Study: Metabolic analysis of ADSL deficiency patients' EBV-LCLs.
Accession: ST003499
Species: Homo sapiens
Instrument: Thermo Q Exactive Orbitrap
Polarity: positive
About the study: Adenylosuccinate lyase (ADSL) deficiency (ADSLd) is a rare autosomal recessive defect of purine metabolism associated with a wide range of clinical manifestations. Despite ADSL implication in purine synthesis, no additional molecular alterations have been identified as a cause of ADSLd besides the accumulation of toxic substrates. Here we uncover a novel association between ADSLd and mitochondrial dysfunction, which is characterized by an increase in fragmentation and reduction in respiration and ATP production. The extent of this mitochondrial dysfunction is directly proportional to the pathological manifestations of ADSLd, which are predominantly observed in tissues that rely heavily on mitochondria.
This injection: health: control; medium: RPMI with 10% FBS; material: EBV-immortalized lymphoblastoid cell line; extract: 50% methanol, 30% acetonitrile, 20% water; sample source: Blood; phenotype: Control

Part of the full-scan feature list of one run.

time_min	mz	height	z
0.34	98.984	2.9e5	-
0.36	139.050	1.4e5	-
0.62	102.068	1.0e5	-
0.66	98.984	3.0e5	-
0.66	233.915	2.0e5	-
0.66	147.984	9.3e4	-
0.70	101.067	8.8e4	-
0.72	167.082	1.3e5	-
0.81	139.050	1.4e5	-
0.83	98.984	3.3e5	-
0.96	235.913	1.8e5	-
0.96	103.955	1.2e5	-
1.02	98.984	2.5e5	-
1.10	141.114	9.7e5	-
1.10	102.068	8.4e4	-
1.13	212.106	1.0e5	-
1.13	212.128	9.8e4	-
1.17	342.202	1.1e5	-
1.19	212.085	1.7e5	-
1.21	339.289	2.6e5	-
1.21	862.556	1.0e5	-
1.23	788.543	1.1e6	1
1.23	814.561	8.7e5	1
1.23	816.575	5.0e5	1
1.23	812.543	4.1e5	1
1.23	577.519	3.6e5	1
1.23	887.564	3.3e5	1
1.23	629.550	2.6e5	1
1.23	876.559	2.3e5	-
1.23	834.527	1.8e5	-
1.23	864.573	1.5e5	-
1.25	627.534	7.2e5	1
1.25	762.529	7.0e5	1
1.25	532.352	6.1e5	-
1.25	880.590	5.5e5	1
1.25	444.299	3.6e5	-
1.25	620.404	3.0e5	-
1.25	882.600	2.9e5	-
1.25	540.447	2.5e5	-
1.27	764.522	1.0e6	1
1.27	460.294	1.0e6	1
1.27	488.325	8.2e5	1
1.27	610.184	6.6e5	-
1.27	416.267	6.4e5	-
1.27	820.583	6.2e5	-
1.27	740.522	5.0e5	-
1.27	538.519	4.1e5	-
1.27	799.639	2.7e5	-
1.27	831.572	2.4e5	-
1.27	856.582	2.3e5	-
1.27	453.398	1.2e5	-
1.29	663.453	8.4e5	1
1.29	504.320	7.3e5	-
1.29	190.050	5.4e5	-
1.29	780.588	5.4e5	1
1.29	496.421	3.9e5	-
1.29	764.558	3.8e5	-
1.29	778.537	3.7e5	1
1.29	548.346	3.7e5	-
1.29	728.558	3.5e5	-
1.29	848.614	3.5e5	-
1.29	87.621	3.4e5	-
1.29	554.176	3.3e5	-
1.29	730.573	2.8e5	-
1.29	684.203	2.7e5	-
1.29	612.184	2.2e5	-
1.29	628.194	1.8e5	-
1.29	89.842	1.6e5	-
1.29	150.027	1.3e5	-
1.32	767.573	8.9e5	-
1.32	606.351	8.5e5	1
1.32	822.599	7.6e5	1
1.32	858.600	7.3e5	1
1.32	824.614	7.3e5	1
1.32	804.553	6.9e5	1
1.32	562.325	6.7e5	1
1.32	742.537	6.4e5	1
1.32	826.630	6.2e5	1
1.32	87.511	5.9e5	-
1.32	84.285	5.4e5	-
1.32	694.403	4.9e5	1
1.32	536.165	4.7e5	-
1.32	620.436	4.7e5	-
1.32	866.660	4.0e5	-
1.32	742.574	3.6e5	-
1.32	84.283	3.5e5	-
1.32	815.693	3.4e5	-
1.32	738.431	3.0e5	-
1.32	474.273	3.0e5	-
1.32	576.377	2.7e5	-
1.32	717.527	2.7e5	-
1.32	87.176	2.7e5	-
1.32	722.507	2.5e5	-
1.32	90.066	2.1e5	-
1.32	86.952	1.4e5	-
1.32	86.950	1.2e5	-
1.32	469.392	1.2e5	-
1.32	90.289	1.2e5	-
1.32	92.731	1.0e5	-
1.34	81.394	9.9e5	-
1.34	728.521	8.4e5	1
1.34	502.374	5.9e5	-
1.34	842.658	5.9e5	-
1.34	650.376	5.8e5	1
1.34	702.540	5.7e5	-
1.34	424.363	5.4e5	-
1.34	664.527	5.2e5	-
1.34	87.509	4.8e5	-
1.34	336.311	4.8e5	-
1.34	422.326	3.7e5	-
1.34	721.591	3.6e5	-
1.34	494.347	3.5e5	-
1.34	700.572	3.5e5	-
1.34	417.285	3.5e5	-
1.34	87.735	3.5e5	-
1.34	818.567	3.4e5	-
1.34	403.233	3.3e5	-
1.34	592.373	3.3e5	-
1.34	463.131	3.1e5	-
1.34	821.587	2.8e5	-
1.34	708.489	2.5e5	-
1.34	90.290	2.1e5	-
1.34	89.841	1.4e5	-
1.34	90.065	1.4e5	-
1.34	82.952	1.4e5	-
1.34	86.066	1.3e5	-
1.34	736.526	1.3e5	-
1.34	92.733	1.2e5	-
1.36	731.606	1.0e6	-
1.36	434.311	9.5e5	-
1.36	770.604	9.1e5	1
1.36	690.542	8.5e5	1
1.36	771.571	8.4e5	-
1.36	87.624	7.4e5	-
1.36	305.159	7.0e5	-
1.36	692.522	6.6e5	1
1.36	81.393	6.3e5	-
1.36	464.286	6.2e5	-
1.36	327.141	6.2e5	-
1.36	413.266	6.0e5	-
1.36	811.667	5.4e5	-
1.36	546.400	5.2e5	-
1.36	98.984	4.8e5	-
1.36	830.568	4.3e5	-
1.36	702.505	4.0e5	-
1.36	738.543	3.8e5	-
1.36	480.157	3.4e5	-
1.36	78.504	3.3e5	-
1.36	658.509	3.2e5	-
1.36	690.507	3.1e5	-
1.36	828.645	3.0e5	-
1.36	614.483	3.0e5	-
1.36	611.185	2.9e5	-
1.36	865.649	2.8e5	-
1.36	81.504	2.6e5	-
1.36	87.734	2.2e5	-
1.36	741.526	2.1e5	-
1.36	854.572	1.7e5	-
1.36	87.174	1.4e5	-
1.38	87.398	1.0e6	-
1.38	399.251	8.1e5	-
1.38	754.536	7.7e5	1
1.38	458.348	7.0e5	1
1.38	512.416	6.7e5	-
1.38	468.390	5.9e5	-
1.38	414.321	5.8e5	-
1.38	716.522	5.8e5	-
1.38	590.426	5.7e5	-
1.38	803.633	5.6e5	-
1.38	518.300	5.5e5	-
1.38	184.073	5.2e5	-
1.38	556.441	4.7e5	-
1.38	185.081	4.4e5	-
1.38	576.410	4.2e5	-
1.38	570.458	4.1e5	-
1.38	81.506	3.9e5	-
1.38	389.112	3.6e5	-
1.38	190.145	3.5e5	-
1.38	129.018	3.5e5	-
1.38	752.517	3.5e5	-
1.38	634.452	3.4e5	-
1.38	526.432	3.4e5	-
1.38	532.384	3.3e5	-
1.38	78.174	3.3e5	-
1.38	84.732	2.7e5	-
1.38	78.502	2.5e5	-
1.38	782.603	2.3e5	-
1.38	759.630	1.9e5	-
1.38	125.000	1.5e5	-
1.40	720.588	1.1e6	-
1.40	267.172	9.5e5	-
1.40	392.265	9.2e5	-
1.40	692.558	9.1e5	1
1.40	790.535	6.8e5	-
1.40	482.405	6.3e5	-
1.40	676.547	5.3e5	1
1.40	322.186	5.1e5	-
1.40	380.337	4.8e5	-
1.40	606.871	4.1e5	-
1.40	350.326	3.6e5	-
